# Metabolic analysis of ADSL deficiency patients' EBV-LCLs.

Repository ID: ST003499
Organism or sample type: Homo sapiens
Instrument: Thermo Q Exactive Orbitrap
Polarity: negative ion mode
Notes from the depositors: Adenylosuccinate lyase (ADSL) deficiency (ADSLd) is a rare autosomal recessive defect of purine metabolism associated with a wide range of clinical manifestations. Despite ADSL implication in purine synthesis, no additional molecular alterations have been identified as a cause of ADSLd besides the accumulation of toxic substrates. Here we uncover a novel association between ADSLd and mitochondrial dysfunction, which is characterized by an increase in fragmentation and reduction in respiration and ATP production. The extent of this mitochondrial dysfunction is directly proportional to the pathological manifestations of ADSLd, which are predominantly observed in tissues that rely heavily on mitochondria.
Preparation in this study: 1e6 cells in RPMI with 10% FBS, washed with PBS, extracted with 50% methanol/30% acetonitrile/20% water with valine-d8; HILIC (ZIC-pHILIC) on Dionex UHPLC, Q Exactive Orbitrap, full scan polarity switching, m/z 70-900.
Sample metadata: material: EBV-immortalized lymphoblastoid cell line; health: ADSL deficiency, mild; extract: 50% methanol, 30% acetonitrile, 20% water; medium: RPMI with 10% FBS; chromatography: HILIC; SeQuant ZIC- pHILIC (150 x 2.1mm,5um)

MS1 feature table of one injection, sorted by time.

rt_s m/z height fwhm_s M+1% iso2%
710 312.914 7.3e4 12 - -
711 232.925 6.6e5 38 - -
711 76.970 3.8e5 14 - -
711 313.931 1.4e5 12 - -
711 134.961 1.0e5 57 - -
711 268.925 7.8e4 13 - -
711 315.058 5.4e4 47 - -
711 244.906 5.1e4 9 - -
711 134.973 5.1e4 14 - -
712 78.959 1.9e5 15 - -
712 140.978 1.0e5 48 - -
712 196.903 9.5e4 14 - -
712 157.014 5.1e4 9 - -
713 80.917 3.1e5 44 - -
713 235.954 2.5e5 15 - -
713 174.962 8.8e4 12 - -
713 328.880 8.6e4 12 - -
713 155.947 7.6e4 10 - -
713 74.994 7.4e4 51 - -
713 369.022 6.9e4 8 - -
713 224.763 6.6e4 14 - -
713 219.208 6.0e4 14 - -
713 223.994 5.3e4 8 - -
715 144.975 6.1e5 9 - -
715 195.906 4.0e5 14 - -
715 80.012 4.0e5 37 - -
715 272.883 3.6e5 13 - -
715 78.919 3.3e5 42 - -
715 122.968 1.9e5 44 - -
715 146.966 1.7e5 10 - -
715 192.911 1.2e5 13 - -
715 267.958 1.1e5 6 - -
715 143.916 1.1e5 14 - -
715 201.986 9.0e4 6 - -
715 83.036 8.9e4 47 - -
715 273.883 7.6e4 9 - -
715 99.926 5.0e4 9 - -
716 103.999 7.2e5 9 - -
716 78.959 4.5e5 4 - -
716 142.917 1.5e5 15 - -
716 94.993 1.1e5 8 - -
716 161.994 8.9e4 8 - -
716 116.960 8.6e4 58 - -
716 171.031 6.0e4 70 - -
717 158.944 2.4e5 10 - -
717 125.900 2.4e5 24 - -
717 172.025 2.3e5 8 - -
717 224.916 1.6e5 5 - -
717 259.971 1.6e5 6 - -
717 219.062 1.6e5 5 - -
717 217.989 9.7e4 6 - -
717 163.025 9.3e4 6 - -
718 118.952 5.2e5 4 - -
718 182.997 1.9e5 6 - -
718 199.007 1.7e5 30 - -
718 111.009 1.2e5 8 - -
718 219.186 1.1e5 18 - -
718 168.981 1.0e5 6 - -
718 175.025 9.2e4 6 - -
718 222.765 7.2e4 15 - -
718 192.920 6.8e4 6 - -
718 85.013 6.2e4 58 - -
718 454.572 5.7e4 6 - -
718 173.009 5.2e4 8 - -
720 115.004 7.1e5 5 - -
720 197.895 6.0e5 5 - -
720 298.963 1.9e5 4 - -
720 216.981 1.8e5 6 - -
721 237.989 6.9e5 10 - -
721 196.929 1.1e5 8 - -
722 229.012 2.7e5 18 - -
722 133.008 2.3e5 6 - -
722 545.982 1.2e5 6 - -
724 96.956 2.0e5 10 - -
724 448.005 1.2e5 9 - -
725 152.927 6.1e5 67 - -
725 73.029 5.2e5 85 - -
725 129.056 5.0e5 401 - -
725 194.975 4.3e5 29 - -
725 71.014 3.0e5 6 - -
725 133.029 2.3e5 9 - -
725 125.900 1.6e5 9 - -
725 218.933 1.5e5 29 - -
725 280.036 7.6e4 8 - -
726 322.045 3.9e5 10 - -
726 176.951 1.9e5 10 - -
726 525.002 7.5e4 15 - -
727 195.950 4.4e5 27 - -
727 215.031 3.1e5 9 - -
727 684.832 2.1e5 22 - -
727 420.022 1.5e5 9 - -
727 194.967 1.3e5 6 - -
727 328.968 9.5e4 11 - -
727 94.982 9.1e4 13 - -
727 91.988 7.5e4 19 - -
729 178.940 7.1e5 30 - -
729 194.958 3.3e5 28 - -
729 621.977 3.0e5 14 - -
729 330.871 2.5e5 10 - -
729 156.936 9.8e4 29 - -
729 643.958 7.6e4 15 - -
729 78.953 6.7e4 27 - -
730 174.943 8.6e4 11 - -
730 144.030 5.9e4 52 - -
731 308.058 6.2e5 38 - -
731 175.946 4.6e5 34 - -
731 146.009 2.4e5 8 - -
731 132.999 1.9e5 11 - -
731 404.054 1.8e5 9 - -
732 96.965 7.3e5 22 - -
732 259.022 4.9e5 10 - -
732 96.944 3.9e5 24 - -
732 232.893 3.3e5 35 - -
732 357.000 2.0e5 6 - -
732 293.928 2.0e5 16 - -
734 176.944 5.4e5 34 - -
734 432.857 4.4e5 14 - -
734 352.890 3.5e5 32 - -
734 436.828 3.2e5 18 - -
734 335.880 2.4e5 19 - -
734 159.066 1.8e5 5 - -
734 624.802 1.6e5 19 - -
734 142.975 1.4e5 28 - -
734 232.902 1.3e5 19 - -
735 316.910 1.6e5 25 - -
735 202.072 1.4e5 11 - -
735 97.976 6.1e4 24 - -
736 180.952 6.1e5 52 - -
736 171.103 2.3e5 6 - -
736 392.905 2.2e5 15 - -
736 194.925 1.6e5 11 - -
736 195.022 1.4e5 23 - -
736 113.061 1.3e5 19 - -
736 177.940 1.3e5 16 - -
736 213.079 1.3e5 10 - -
736 293.176 6.4e4 13 - -
738 176.942 4.0e5 28 - -
738 194.917 3.5e5 6 - -
738 706.814 2.5e5 35 - -
738 454.839 2.4e5 24 - -
738 632.782 2.4e5 13 - -
738 78.956 2.1e5 8 - -
738 572.790 1.5e5 28 - -
738 412.871 8.3e4 15 - -
739 394.847 4.9e5 37 - -
739 534.805 4.0e5 29 - -
739 272.924 2.3e5 32 - -
739 474.813 2.3e5 29 - -
739 804.791 2.0e5 9 - -
739 152.072 4.9e4 8 - -
740 101.024 6.0e5 95 - -
740 608.837 4.6e5 37 - -
740 255.913 4.4e5 30 - -
740 87.009 4.0e5 103 - -
740 176.959 1.8e5 16 - -
740 316.869 1.7e5 19 - -
740 514.826 1.6e5 8 - -
740 336.877 1.5e5 22 - -
740 219.186 9.9e4 10 - -
740 554.780 7.1e4 6 - -
740 108.022 6.0e4 9 - -
740 78.966 5.6e4 14 - -
741 356.862 2.8e5 33 - -
741 652.756 2.3e5 13 - -
741 234.914 2.2e5 34 - -
741 189.052 2.0e5 8 - -
741 125.900 1.6e5 8 - -
741 406.035 1.6e5 34 - -
741 216.916 1.2e5 23 - -
741 221.150 1.1e5 11 - -
741 298.047 7.3e4 20 - -
741 173.082 5.8e4 5 - -
741 444.829 5.6e4 9 - -
741 292.872 5.3e4 11 - -
743 266.968 5.7e5 11 - -
743 98.025 5.4e5 75 - -
743 176.928 2.6e5 20 - -
743 256.918 2.1e5 22 - -
743 136.950 2.0e5 67 - -
743 526.824 1.1e5 18 - -
743 364.945 6.7e4 11 - -
744 256.910 3.2e5 27 - -
744 241.012 3.0e5 10 - -
744 78.956 1.7e5 6 - -
744 415.846 1.4e5 13 - -
744 185.902 1.2e5 29 - -
744 338.989 1.2e5 10 - -
744 732.722 5.4e4 13 - -
745 85.030 3.7e5 107 - -
745 74.025 3.0e5 20 - -
745 221.118 2.0e5 37 - -
745 281.249 1.9e5 144 - -
745 428.847 1.6e5 10 - -
745 535.037 1.6e5 8 - -
745 176.961 1.2e5 18 - -
745 132.946 1.1e5 11 - -
746 96.982 3.8e5 8 - -
746 146.046 3.2e5 18 - -
746 98.967 2.3e5 14 - -
746 194.981 1.3e5 9 - -
